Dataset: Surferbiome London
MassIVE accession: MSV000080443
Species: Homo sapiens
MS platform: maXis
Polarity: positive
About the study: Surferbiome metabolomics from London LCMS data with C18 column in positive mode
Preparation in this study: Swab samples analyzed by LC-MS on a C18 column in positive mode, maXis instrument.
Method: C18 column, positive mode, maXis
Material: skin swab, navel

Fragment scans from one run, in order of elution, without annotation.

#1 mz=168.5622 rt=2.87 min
m_z = [99.008,98.000,109.064,126.027,141.051,123.112,145.056,123.083,134.042,151.073,111.043,124.082,143.111,126.063,151.017,109.027,109.996,134.014]
intensity = [100,94,90,86,78,77,75,74,71,71,61,61,59,54,54,49,38,28]

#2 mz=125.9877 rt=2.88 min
m_z = [115.946,85.066,84.963,108.989,109.106,97.990]
intensity = [100,90,75,72,72,49]

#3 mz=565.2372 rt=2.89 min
m_z = [353.079,337.107,149.062,251.132,251.092,249.146,350.049,354.078,427.148,169.129,369.022,407.053,133.086,233.110,252.130,253.090,217.084,369.068,384.038,217.064,411.291,337.153]
intensity = [100,75,67,43,37,36,35,34,32,32,32,31,30,29,29,28,28,26,26,25,25,24]

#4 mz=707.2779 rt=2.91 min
m_z = [365.138,409.062,151.066,366.198,366.145,544.994,511.131,183.102,297.992,421.105,160.995,228.075,243.106,345.180,364.819,559.066,365.019,410.067,337.104,408.784,397.148,430.099]
intensity = [100,35,26,22,22,20,20,19,19,18,18,18,18,18,17,17,17,17,16,16,16,15]

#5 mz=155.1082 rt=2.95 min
m_z = [109.120,132.077,132.050,99.080,109.104,140.029,112.076,97.026,113.061,138.100,105.035,137.102,92.056,95.085,131.974,101.058,144.000,113.961]
intensity = [100,84,67,56,56,56,55,53,53,51,50,50,49,49,46,44,42,36]

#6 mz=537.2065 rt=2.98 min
m_z = [337.108,225.105,277.073,338.106,395.095,207.052,334.905,497.073,363.169,335.145,316.125,270.028,325.270,217.082,382.089,313.054,499.180,302.940,243.103,325.195,371.080,283.145]
intensity = [100,36,29,28,28,27,26,23,23,22,22,21,20,19,18,18,18,17,17,17,15,14]

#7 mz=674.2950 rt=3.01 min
m_z = [163.077,365.140,315.125,343.159,365.165,369.897,337.106,233.078,525.595,353.099,505.120,553.094,479.254,465.193,247.008,349.990,446.021,366.019,331.219,371.007,321.042,149.065]
intensity = [100,87,70,47,44,41,41,38,38,37,34,34,34,33,32,31,31,29,28,28,26,26]

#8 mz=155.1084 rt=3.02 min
m_z = [95.049,95.088,109.102,137.062,106.036,112.074,91.057,113.963,105.035,96.087,137.023,112.055]
intensity = [100,94,94,94,90,83,78,75,60,49,49,26]

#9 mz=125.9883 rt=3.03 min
m_z = [84.962,115.046,109.029,108.051,108.987,106.024]
intensity = [100,70,51,34,29,18]

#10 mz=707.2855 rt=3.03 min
m_z = [365.139,366.136,407.068,284.978,344.161,408.067,280.941,233.966,338.107,409.066,483.078,535.053,551.590,281.218,418.922,645.193,337.106,367.157,547.112,387.055,685.502,430.214]
intensity = [100,32,30,23,22,22,21,21,21,21,20,20,20,19,19,19,19,18,18,18,18,18]

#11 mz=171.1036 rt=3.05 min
m_z = [105.035,171.104,150.062,149.041,131.977,155.046,115.040,154.094,152.112,131.932,112.083,93.071,153.096]
intensity = [100,94,55,51,50,45,43,37,32,29,25,22,15]

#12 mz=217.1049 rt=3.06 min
m_z = [105.034,179.004,201.120,160.985,217.106,195.049,183.103,148.064,97.003,182.071,197.056,171.117,141.057,157.089,181.086,174.066,125.065,183.975,171.084,197.014,199.244,199.095]
intensity = [100,67,58,46,42,38,33,32,32,30,29,28,27,27,26,26,25,24,23,23,22,20]

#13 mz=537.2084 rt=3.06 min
m_z = [337.105,223.094,149.067,327.050,227.067,123.086,454.220,188.825,182.176,510.062,535.136,129.072,381.111,233.119,449.883,318.923,225.117,338.109,499.163,365.024,365.135,339.124]
intensity = [100,38,34,34,30,30,29,29,28,28,27,26,26,25,24,23,23,22,21,21,21,20]

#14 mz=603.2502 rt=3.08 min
m_z = [365.139,409.056,261.107,233.083,389.092,291.030,356.743,295.107,278.080,338.133,261.132,337.115,204.182,407.062,223.095,330.970,406.825,445.094,366.126,227.175,250.045,585.548]
intensity = [100,59,47,46,42,35,34,31,31,31,31,30,27,27,27,27,26,26,26,25,25,25]

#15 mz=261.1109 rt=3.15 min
m_z = [261.111,225.157,105.036,144.991,209.151,107.095,252.067,245.162,227.166,243.120,189.164,227.196,132.869,153.096,243.140,244.127,139.078,208.149,215.028,243.130,118.077]
intensity = [100,14,13,11,11,10,10,10,9,9,9,9,8,8,8,7,7,7,7,5,4]

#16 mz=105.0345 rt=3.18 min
m_z = [105.036,82.188,78.039]
intensity = [100,16,2]

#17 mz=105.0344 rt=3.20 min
m_z = [105.035,105.072,105.077]
intensity = [100,21,20]

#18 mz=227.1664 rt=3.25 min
m_z = [149.061,211.097,127.114,209.151,105.035,150.066,125.092,191.182,85.068,111.085,131.089,209.205,151.125,215.092,193.135,106.040,133.107,212.096,123.081,122.045,191.141,109.104]
intensity = [100,51,38,33,29,24,20,19,18,17,17,16,14,14,13,13,13,13,12,12,12,12]

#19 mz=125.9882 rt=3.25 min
m_z = [84.960,85.035,99.004,106.994,83.083,118.864,83.049,107.089,84.907]
intensity = [100,59,58,50,46,45,44,19,14]

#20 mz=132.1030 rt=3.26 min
m_z = [132.103,86.098,90.052,129.848,89.964,113.059,114.963]
intensity = [100,89,23,21,19,18,18]

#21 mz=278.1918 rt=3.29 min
m_z = [278.193,191.083,233.135,179.088,259.099,91.057,234.139,117.068,233.043,202.076,178.075,243.149,118.072,155.115,110.030,160.990,219.116,256.005,121.105,211.076,192.086,218.101]
intensity = [100,54,54,34,34,32,32,31,30,30,29,28,27,26,26,26,24,24,23,23,22,22]

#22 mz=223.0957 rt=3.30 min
m_z = [223.096,182.074,167.100,217.073,164.074,163.118,207.143,165.092,155.975,187.154,189.133]
intensity = [100,46,46,38,37,36,35,33,31,26,26]

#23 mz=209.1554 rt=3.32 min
m_z = [149.061,105.037,125.987,193.124,148.997,190.072,84.967,110.065,83.049,113.099,198.081,123.082,150.066,175.108,125.099,131.112,149.165,81.070,148.812,104.893,164.163,181.136]
intensity = [100,47,10,9,8,7,6,6,6,6,5,5,5,5,5,5,5,5,5,4,4,4]

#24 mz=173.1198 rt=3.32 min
m_z = [155.103,122.052,119.103,142.985,154.089,105.035,109.100,128.109,106.048,144.109,93.067,153.047,163.034,112.924,157.088,150.015,131.931]
intensity = [100,58,55,53,52,50,50,49,48,47,46,44,43,37,34,30,24]

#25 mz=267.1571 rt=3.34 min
m_z = [267.158,167.108,109.099,163.118,249.197,246.159,234.039,98.984,85.101,249.058,265.247,145.104,221.009,186.114,147.115,223.175,243.112,249.150,127.076,228.738,163.029,187.116]
intensity = [100,43,33,29,29,29,27,26,26,26,25,22,22,22,21,21,21,21,20,20,19,19]

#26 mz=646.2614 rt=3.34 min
m_z = [337.107,149.062,315.123,332.148,316.119,81.039,150.065,213.968,305.148,307.151,315.182,354.998,226.062,323.079,151.069,175.938,365.136,424.879,233.073,546.317,149.091,405.847]
intensity = [100,96,73,30,22,19,18,18,17,17,16,16,16,16,16,16,16,15,15,14,14,14]

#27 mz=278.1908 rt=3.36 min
m_z = [278.193,191.090,233.134,233.079,225.190,169.100,197.072,105.076,152.060,217.070,197.784,155.080,263.118,87.047,207.135,219.057,191.071,106.073,173.018,257.046,179.082,234.134]
intensity = [100,42,35,34,31,30,30,27,27,27,26,24,24,23,23,23,23,22,21,21,21,21]

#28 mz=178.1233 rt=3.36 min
m_z = [178.124,128.955,120.053,151.864,135.082,160.990,121.030,119.048,142.098,166.059,110.857]
intensity = [100,50,47,44,43,35,32,28,28,15,4]

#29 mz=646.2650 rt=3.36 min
m_z = [149.061,315.123,337.106,150.062,332.151,149.083,109.984,183.000,333.212,338.114,365.138,290.999,418.991,559.588,585.192,268.058,312.055,326.041,105.027,148.900,531.207,318.756]
intensity = [100,63,46,29,25,24,13,11,11,11,10,10,10,10,10,9,9,9,9,9,9,8]

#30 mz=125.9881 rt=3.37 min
m_z = [84.963,108.043,81.075,88.965,97.992,102.967,111.927]
intensity = [100,88,39,35,35,31,9]
